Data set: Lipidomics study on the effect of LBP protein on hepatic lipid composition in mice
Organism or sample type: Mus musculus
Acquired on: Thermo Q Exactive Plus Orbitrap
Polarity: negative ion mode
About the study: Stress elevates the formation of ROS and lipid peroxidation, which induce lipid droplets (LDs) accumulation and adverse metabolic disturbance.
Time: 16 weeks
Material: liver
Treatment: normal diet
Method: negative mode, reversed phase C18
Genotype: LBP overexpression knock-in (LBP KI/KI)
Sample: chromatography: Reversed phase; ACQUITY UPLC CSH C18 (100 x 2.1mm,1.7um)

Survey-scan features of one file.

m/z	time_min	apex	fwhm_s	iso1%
377.0833	10.72	9.5e4	14	-
788.5765	10.72	8.5e4	6	-
363.9670	10.72	7.2e4	5	-
514.2813	10.72	5.7e4	6	-
714.5043	10.72	4.5e4	17	-
827.5127	10.74	3.8e5	7	32
1489.3598	10.74	2.9e5	5	35
840.5017	10.74	2.3e5	7	36
1590.8380	10.74	1.6e5	8	85
929.4664	10.74	1.4e5	7	47
838.5928	10.74	1.3e5	7	-
868.4068	10.74	1.1e5	4	-
271.1898	10.74	9.6e4	50	-
363.7162	10.74	9.5e4	5	-
221.1529	10.74	7.1e4	17	-
962.4702	10.74	6.8e4	7	-
663.4298	10.74	6.7e4	26	-
472.3332	10.74	5.6e4	43	-
214.9526	10.74	5.2e4	15	-
824.5382	10.74	4.4e4	10	-
940.4788	10.76	3.1e5	7	52
1487.0786	10.76	2.8e5	7	-
770.5585	10.76	2.4e5	8	-
956.4541	10.76	2.1e5	8	50
1508.0601	10.76	2.1e5	5	-
1277.8013	10.76	2.1e5	7	80
826.4966	10.76	2.0e5	8	-
886.5742	10.76	1.8e5	10	57
856.5177	10.76	1.6e5	9	74
862.4850	10.76	1.6e5	5	-
924.5063	10.76	1.4e5	8	58
894.4840	10.76	1.4e5	8	67
910.5145	10.76	1.4e5	8	49
1008.4671	10.76	1.2e5	8	53
870.4464	10.76	1.0e5	5	-
892.4284	10.76	9.7e4	7	-
241.0236	10.76	9.1e4	83	-
581.5237	10.76	8.1e4	8	-
236.1035	10.76	7.6e4	17	-
202.6308	10.76	6.5e4	5	-
390.9040	10.76	6.5e4	17	-
215.0270	10.76	5.4e4	19	-
350.1232	10.76	4.3e4	35	-
832.5027	10.76	4.3e4	15	-
283.1532	10.76	4.2e4	33	-
574.4941	10.79	2.8e5	5	50
818.5282	10.79	2.6e5	5	39
1014.4829	10.79	2.5e5	7	44
872.5391	10.79	2.5e5	5	39
1261.8093	10.79	2.4e5	7	63
803.5600	10.79	1.4e5	32	-
601.5123	10.79	1.4e5	7	-
1024.4400	10.79	9.1e4	14	-
936.4689	10.79	8.9e4	7	-
1082.4712	10.79	8.9e4	7	-
828.5704	10.79	8.4e4	32	-
1076.4528	10.79	7.1e4	8	-
940.6286	10.79	5.8e4	37	-
1092.4274	10.79	5.1e4	7	-
460.3274	10.79	4.9e4	48	-
275.1484	10.79	4.8e4	130	-
225.0750	10.79	4.6e4	14	-
311.1847	10.79	4.3e4	12	-
936.5903	10.81	3.0e5	5	61
1486.8929	10.81	2.2e5	5	63
832.5601	10.81	1.4e5	5	45
284.1931	10.81	4.3e4	19	-
1251.7878	10.83	2.8e5	7	58
841.6403	10.83	1.0e5	6	-
994.5533	10.83	5.4e4	6	-
1235.7944	10.85	3.3e5	6	64
858.5766	10.85	2.0e5	10	56
320.8842	10.85	1.4e5	33	-
926.5645	10.85	9.4e4	6	-
939.6251	10.85	6.8e4	35	-
468.8938	10.88	7.5e4	28	-
316.8850	10.88	4.5e4	26	-
507.8729	10.88	4.5e4	24	-
922.5753	10.88	4.5e4	17	-
306.9172	10.90	1.6e5	29	-
374.9042	10.90	1.1e5	25	-
368.8870	10.90	8.9e4	25	-
223.0266	10.90	7.4e4	8	-
666.8381	10.90	7.3e4	26	-
239.0581	10.90	7.1e4	6	-
262.8781	10.90	7.0e4	11	-
650.8649	10.90	6.9e4	24	-
578.8662	10.90	6.6e4	24	-
248.8981	10.90	6.5e4	32	-
372.8992	10.90	6.4e4	30	-
536.8809	10.90	5.8e4	24	-
400.8450	10.90	4.4e4	13	-
520.8332	10.90	4.4e4	8	-
718.8518	10.90	4.2e4	22	-
840.6088	10.92	3.5e5	7	51
520.9070	10.92	2.9e5	25	-
514.8901	10.92	2.4e5	26	-
462.8756	10.92	2.2e5	28	-
984.5134	10.92	1.6e5	7	-
582.8777	10.92	1.4e5	26	-
598.8507	10.92	1.1e5	26	-
442.8917	10.92	1.1e5	26	-
510.8786	10.92	9.6e4	25	-
524.8455	10.92	8.7e4	26	-
656.8818	10.92	7.6e4	25	-
592.8336	10.92	6.5e4	25	-
628.5493	10.92	6.5e4	6	-
376.9013	10.92	5.8e4	25	-
576.8607	10.92	5.5e4	25	-
556.8779	10.92	5.3e4	24	-
862.6010	10.92	5.2e4	8	-
572.8507	10.92	5.1e4	22	-
624.8652	10.92	4.9e4	19	-
444.8885	10.92	4.9e4	21	-
488.8908	10.92	4.4e4	13	-
916.5254	10.95	3.3e5	7	48
446.9031	10.95	3.0e5	29	-
844.5448	10.95	2.1e5	7	50
588.8948	10.95	1.7e5	26	-
530.8627	10.95	1.6e5	28	-
912.5309	10.95	1.2e5	6	-
456.8586	10.95	1.2e5	26	-
699.4744	10.95	8.9e4	76	-
1052.5011	10.95	8.7e4	6	-
872.5589	10.95	8.4e4	17	-
504.8623	10.95	7.8e4	25	-
400.9068	10.95	7.1e4	26	-
503.8787	10.95	6.5e4	26	-
660.8207	10.95	5.7e4	8	-
300.9000	10.95	5.7e4	25	-
390.8898	10.95	5.6e4	28	-
443.8628	10.95	5.2e4	22	-
458.8772	10.95	5.0e4	7	-
410.8620	10.95	4.6e4	24	-
375.8757	10.95	4.5e4	25	-
334.8955	10.95	4.2e4	25	-
804.5729	10.97	3.0e5	21	47
752.5559	10.97	3.0e5	7	44
596.5236	10.97	1.4e5	6	-
435.8913	10.97	1.2e5	29	-
436.8750	10.97	8.4e4	26	-
678.4293	10.97	7.1e4	6	-
289.8836	10.97	6.5e4	19	-
316.8727	10.97	5.7e4	26	-
240.8690	10.97	5.3e4	85	-
814.5936	10.97	5.1e4	6	-
938.4777	10.97	5.0e4	11	-
887.5579	10.97	4.7e4	13	-
386.8569	10.97	4.6e4	12	-
356.9192	10.97	4.4e4	24	-
279.8550	10.97	4.2e4	25	-
928.5255	11.00	3.4e5	6	57
980.5776	11.00	3.0e5	7	55
996.5111	11.00	1.6e5	6	50
1048.5640	11.00	1.4e5	7	59
304.9124	11.00	1.2e5	34	-
834.5744	11.00	9.9e4	6	-
1064.4989	11.00	7.7e4	6	-
1116.5517	11.00	6.8e4	6	-
902.5612	11.00	6.0e4	7	-
810.5972	11.00	5.6e4	6	-
819.5698	11.00	4.2e4	7	-
950.6064	11.02	1.7e5	7	60
974.6071	11.02	1.3e5	6	70
982.4697	11.02	9.3e4	6	-
894.4962	11.02	8.5e4	6	-
219.8436	11.02	5.7e4	21	-
401.1204	11.02	4.6e4	32	-
384.8727	11.02	4.5e4	23	-
972.5127	11.04	3.7e5	6	55
826.5095	11.04	1.5e5	6	46
1040.4998	11.04	1.4e5	11	56
898.5107	11.04	1.3e5	6	-
966.4956	11.04	1.1e5	6	-
1034.4832	11.04	1.1e5	6	-
914.4828	11.04	1.1e5	6	-
1483.9003	11.04	9.4e4	7	-
853.5252	11.04	7.4e4	6	-
852.5111	11.04	6.9e4	6	-
215.1634	11.04	5.1e4	183	-
303.1428	11.04	4.2e4	18	-
924.5904	11.07	2.1e5	7	66
992.5767	11.07	9.7e4	7	54
866.5139	11.07	8.2e4	8	48
865.5769	11.07	6.0e4	12	-
1456.8801	11.09	1.8e5	7	75
715.4611	11.09	1.6e5	5	-
798.5231	11.09	1.0e5	10	47
249.8061	11.09	5.7e4	91	-
325.8601	11.09	4.8e4	21	-
871.6209	11.09	4.4e4	5	-
954.5009	11.11	2.3e5	7	60
768.5132	11.11	1.9e5	5	49
211.8810	11.11	1.8e5	29	-
1022.4879	11.11	1.5e5	5	45
808.4997	11.11	1.1e5	7	-
1181.6963	11.11	9.3e4	10	62
948.4847	11.11	8.6e4	5	-
896.4692	11.11	8.0e4	5	-
880.4952	11.11	7.0e4	5	-
